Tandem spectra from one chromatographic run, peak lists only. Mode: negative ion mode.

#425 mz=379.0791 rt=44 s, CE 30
111.008:100

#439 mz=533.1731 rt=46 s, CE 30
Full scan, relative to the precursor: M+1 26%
191.056:100

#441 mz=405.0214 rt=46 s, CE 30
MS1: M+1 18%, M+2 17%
111.008:83; 125.009:96; 126.987:16; 167.021:14; 168.999:58; 191.020:32; 196.994:100; 229.055:19; 301.040:20

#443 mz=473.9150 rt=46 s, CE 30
146.015:30; 155.950:89; 212.987:100

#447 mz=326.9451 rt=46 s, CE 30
111.008:100

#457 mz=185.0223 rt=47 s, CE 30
110.985:100

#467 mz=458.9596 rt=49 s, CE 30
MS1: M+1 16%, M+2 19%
111.009:91; 117.017:14; 129.016:25; 191.019:100

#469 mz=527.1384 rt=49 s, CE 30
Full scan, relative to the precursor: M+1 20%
152.997:8; 185.022:100

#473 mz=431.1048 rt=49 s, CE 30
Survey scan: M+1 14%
268.954:100

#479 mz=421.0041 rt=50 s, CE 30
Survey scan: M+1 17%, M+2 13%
111.008:100; 191.019:57; 191.055:10

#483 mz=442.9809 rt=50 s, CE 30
111.008:100; 125.010:40; 126.988:29; 168.997:46; 191.019:50; 212.987:33; 234.948:62

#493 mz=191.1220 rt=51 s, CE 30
108.022:8; 111.009:100

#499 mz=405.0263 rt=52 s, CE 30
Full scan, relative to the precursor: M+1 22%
111.008:100; 125.010:49; 161.136:11; 191.020:29; 196.992:37; 301.041:22

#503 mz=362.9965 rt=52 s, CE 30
111.008:100; 191.020:34; 232.780:8

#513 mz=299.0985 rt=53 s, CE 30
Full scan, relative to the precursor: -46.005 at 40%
126.904:100

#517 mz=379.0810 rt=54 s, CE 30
111.008:100; 143.033:100

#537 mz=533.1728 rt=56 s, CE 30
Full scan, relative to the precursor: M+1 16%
191.056:100

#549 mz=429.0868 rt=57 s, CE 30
191.057:100

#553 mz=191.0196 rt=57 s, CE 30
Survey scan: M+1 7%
111.009:100

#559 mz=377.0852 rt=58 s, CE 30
135.044:100

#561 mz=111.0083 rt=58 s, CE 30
102.869:100

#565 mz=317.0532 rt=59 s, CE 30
134.976:100

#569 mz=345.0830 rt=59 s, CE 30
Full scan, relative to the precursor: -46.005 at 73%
137.024:100

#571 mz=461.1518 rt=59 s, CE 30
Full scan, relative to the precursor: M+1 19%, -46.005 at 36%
191.055:100

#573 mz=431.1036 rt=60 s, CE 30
191.059:100

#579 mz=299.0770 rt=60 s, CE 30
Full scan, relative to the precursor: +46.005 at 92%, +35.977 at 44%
126.904:100

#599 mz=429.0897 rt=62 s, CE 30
191.055:100

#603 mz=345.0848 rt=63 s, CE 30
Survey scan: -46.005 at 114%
137.024:100; 243.084:6

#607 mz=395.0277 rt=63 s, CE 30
153.018:100

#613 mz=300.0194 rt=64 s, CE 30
112.962:100

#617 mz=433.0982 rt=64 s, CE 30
168.006:100

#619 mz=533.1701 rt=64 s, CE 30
191.056:100; 220.573:12

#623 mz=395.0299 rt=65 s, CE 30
109.030:34; 153.018:100; 241.003:68

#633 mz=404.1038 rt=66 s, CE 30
233.046:100

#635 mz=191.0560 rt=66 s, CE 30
111.010:100

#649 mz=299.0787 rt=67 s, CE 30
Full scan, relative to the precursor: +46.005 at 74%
126.905:100

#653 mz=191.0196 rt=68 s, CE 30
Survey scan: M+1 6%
111.009:100

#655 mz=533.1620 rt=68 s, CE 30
191.056:100

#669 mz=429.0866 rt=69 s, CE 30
191.056:100; 191.347:10

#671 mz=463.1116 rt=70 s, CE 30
166.221:22; 168.005:100

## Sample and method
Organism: Ipomoea batatas
Mass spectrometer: Shimadzu LCMS-9030
Preparation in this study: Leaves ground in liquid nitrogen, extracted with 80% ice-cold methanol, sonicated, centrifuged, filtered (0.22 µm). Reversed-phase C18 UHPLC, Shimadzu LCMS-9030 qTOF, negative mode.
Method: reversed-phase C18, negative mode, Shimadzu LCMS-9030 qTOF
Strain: Blesbok
Material: leaves
Extract: 80% methanol
This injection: sample source: leaves Biological Replication
Dataset: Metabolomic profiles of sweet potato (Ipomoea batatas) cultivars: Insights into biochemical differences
